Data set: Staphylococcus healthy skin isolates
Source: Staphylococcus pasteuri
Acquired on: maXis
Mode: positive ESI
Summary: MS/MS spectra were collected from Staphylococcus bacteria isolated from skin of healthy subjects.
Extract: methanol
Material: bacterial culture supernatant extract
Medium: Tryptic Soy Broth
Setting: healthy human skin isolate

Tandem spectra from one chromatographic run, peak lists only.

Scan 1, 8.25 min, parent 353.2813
331.302		100
353.282		60
332.309		22
313.283		18
349.310		17
279.058		17
111.065		16
181.094		15
351.179		14
195.059		14
147.084		13
283.116		13
322.983		13
332.197		13
307.118		12
295.280		12
149.097		12
222.040		11
351.294		10
350.315		8

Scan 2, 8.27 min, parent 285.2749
285.275		100
95.065		12
247.243		11
89.058		11
103.054		9
279.905		8
268.273		7
173.137		7
207.130		5
125.133		5

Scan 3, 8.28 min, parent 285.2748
285.272		100
101.060		14
89.059		11
128.150		11
125.099		10
87.040		10
127.067		9
115.073		8
143.130		8
202.185		8
131.115		7
247.241		7
198.861		6
173.084		4

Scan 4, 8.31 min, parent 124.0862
124.087		100
106.073		12

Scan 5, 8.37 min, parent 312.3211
312.322		100
270.278		17
170.947		11
135.120		10
123.042		9
310.323		9
150.018		8
214.216		7
251.087		7
276.142		7
268.166		6
123.117		6

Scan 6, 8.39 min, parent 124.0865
124.085		100
116.962		5

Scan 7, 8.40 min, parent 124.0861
124.086		100
123.973		11
124.034		7
124.408		1

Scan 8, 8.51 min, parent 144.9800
144.982		100
121.967		78

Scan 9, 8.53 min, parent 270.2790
211.147		100
161.098		87
246.984		73

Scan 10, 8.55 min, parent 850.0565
808.005		100
807.966		76
809.003		31
675.983		24
850.060		20
117.089		18
236.965		17
584.956		15
258.960		14
809.965		13
451.951		13
655.988		13
299.912		12
348.996		12
150.053		12
248.921		12
712.177		12
249.899		11
462.986		11
675.808		11
693.356		11
541.961		11

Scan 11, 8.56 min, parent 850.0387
807.993		100
850.042		33
809.023		14
299.926		13
675.969		12
677.003		10
372.983		10
543.931		9
627.962		9
329.995		8
185.958		7
451.937		7
808.922		7
117.086		7
695.925		7
327.960		6
563.976		6
470.929		6
808.822		6
435.906		6
693.966		6
675.890		5

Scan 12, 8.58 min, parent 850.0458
807.996		100
850.056		42
675.976		14
809.013		13
309.823		11
248.914		10
267.167		10
219.114		9
359.942		8
543.914		8
627.998		8
212.914		8
277.211		8
553.389		8
276.935		8
371.100		8
329.977		7
411.012		7
808.857		7
236.942		7
318.857		7
308.969		7

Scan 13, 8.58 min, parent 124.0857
124.086		100
105.947		10

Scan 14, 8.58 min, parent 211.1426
211.142		100
183.150		12

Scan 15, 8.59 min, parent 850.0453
808.001		100
850.037		50
808.983		23
346.014		18
655.996		15
145.975		15
677.253		14
676.861		14
319.932		13
452.955		13
563.972		13
581.999		12
273.156		12
285.959		12
260.121		11
675.742		11
387.023		11
523.945		11
564.958		11
308.052		10
287.154		10
807.111		10

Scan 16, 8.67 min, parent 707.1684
707.169		100
373.095		18
447.113		13
372.103		11
371.092		10
356.072		10
299.066		10
355.068		8
223.063		7
446.104		7
297.092		7
167.051		6
432.088		6
285.010		6
445.105		6
375.090		6
430.098		5
671.172		5
301.054		5
284.047		5
263.129		4
374.102		4

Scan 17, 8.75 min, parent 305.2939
305.291		100
281.889		14
138.909		13
285.996		13
174.014		12
300.898		5
290.268		3

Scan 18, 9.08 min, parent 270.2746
270.276		100
227.096		12
180.068		11
160.904		4

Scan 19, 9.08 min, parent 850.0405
808.004		100
675.973		21
299.921		17
850.035		16
685.441		15
245.934		13
523.978		11
543.927		11
228.923		11
552.263		10
154.989		10
244.904		9
250.912		9
181.135		9
359.958		9
809.007		9
99.080		9
357.942		8
807.888		8
189.097		8
685.370		8
277.934		7

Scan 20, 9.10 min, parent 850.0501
807.999		100
850.048		70
685.433		25
319.929		17
809.016		17
663.431		17
807.918		17
836.572		11
685.481		11
246.926		10
429.967		10
551.314		10
256.965		9
186.151		9
229.925		8
686.386		8
115.078		7
299.927		7
563.969		7
676.992		7
412.919		7
524.948		7

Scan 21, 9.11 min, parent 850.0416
807.997		100
850.051		20
807.847		12
808.993		12
675.986		11
675.948		9
563.966		9
429.951		9
693.982		9
543.958		8
187.040		7
191.136		7
583.991		6
563.930		6
240.008		6
429.086		6
298.898		6
807.788		6
308.949		6
621.232		5
259.106		5
451.958		5

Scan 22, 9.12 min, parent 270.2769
270.273		100
233.158		24
181.158		15
155.081		5

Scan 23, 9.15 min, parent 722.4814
663.453		100
607.390		39
551.334		37
496.272		30
439.201		30
664.451		29
495.270		29
383.138		26
327.074		22
551.292		19
685.444		19
495.242		18
608.356		17
552.332		14
383.093		14
440.195		13
608.407		10
496.199		10
225.039		10
370.033		9
553.385		9
157.118		8

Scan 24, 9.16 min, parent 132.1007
132.099		100
86.094		27
86.086		22
85.888		4

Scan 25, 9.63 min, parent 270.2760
270.275		100
113.040		9
211.141		7
173.120		7
239.059		7
239.193		6

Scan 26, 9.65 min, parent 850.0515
807.988		100
850.049		25
809.009		20
359.022		16
675.969		14
371.095		14
373.076		13
807.805		12
388.974		12
452.935		11
234.963		11
247.006		11
256.952		10
250.878		10
251.159		10
299.055		9
319.916		9
181.229		9
237.209		9
357.076		9
249.003		9
563.988		9

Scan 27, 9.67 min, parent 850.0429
808.008		100
850.041		51
808.989		17
846.566		15
807.858		15
371.094		13
236.957		11
281.045		11
87.048		11
269.977		11
248.906		10
276.928		10
479.876		10
636.948		10
227.927		9
445.118		9
675.978		9
319.908		9
91.050		9
618.475		9
655.926		9
463.887		9

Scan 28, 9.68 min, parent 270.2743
270.272		100
169.121		13
141.960		11
206.226		10
223.989		10
246.996		10
243.102		8
211.141		7

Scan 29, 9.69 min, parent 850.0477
807.987		100
850.054		28
676.012		13
371.104		12
808.999		11
675.991		11
228.918		11
236.958		10
830.679		9
227.920		9
299.910		9
355.068		9
339.941		8
429.941		8
552.042		8
175.132		8
248.913		8
372.116		8
327.997		8
431.927		7
445.103		7
807.911		7

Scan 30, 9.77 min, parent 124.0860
124.086		100
124.056		20
124.231		3
124.036		2
124.334		2
124.454		2

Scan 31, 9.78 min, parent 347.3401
347.342		100
123.096		9
255.978		7
271.899		7
291.118		4
322.841		2
310.297		2

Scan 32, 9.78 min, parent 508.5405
508.548		100
256.257		7
211.145		6
155.175		6
284.291		6
254.226		4
281.283		4
311.315		4
254.248		4
348.343		4
253.261		4
166.068		4
282.282		3
257.259		3
197.114		3
270.306		3
469.335		3
265.201		2
424.157		2
225.227		1
255.242		1

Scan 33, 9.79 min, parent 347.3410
347.337		100
329.142		5

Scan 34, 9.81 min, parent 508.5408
508.542		100
256.249		8
284.283		5
311.162		5
341.352		5
393.913		4
198.141		4
183.214		4
229.106		4
257.258		4
265.142		3
450.951		3
506.531		3
254.231		2
447.410		2
256.843		2
466.550		1
256.991		1
340.372		1

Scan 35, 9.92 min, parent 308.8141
268.058		100
270.059		36
269.067		30
258.048		27
141.103		24
169.999		20
252.021		17
202.977		16
242.908		16
276.896		9

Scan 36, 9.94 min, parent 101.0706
101.070		100
98.861		4
99.173		2

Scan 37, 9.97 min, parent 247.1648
124.088		100
84.930		11
188.983		9
194.847		9
147.069		8
206.141		8
125.090		7
185.848		6
230.132		6
226.896		4
125.076		4
174.092		4
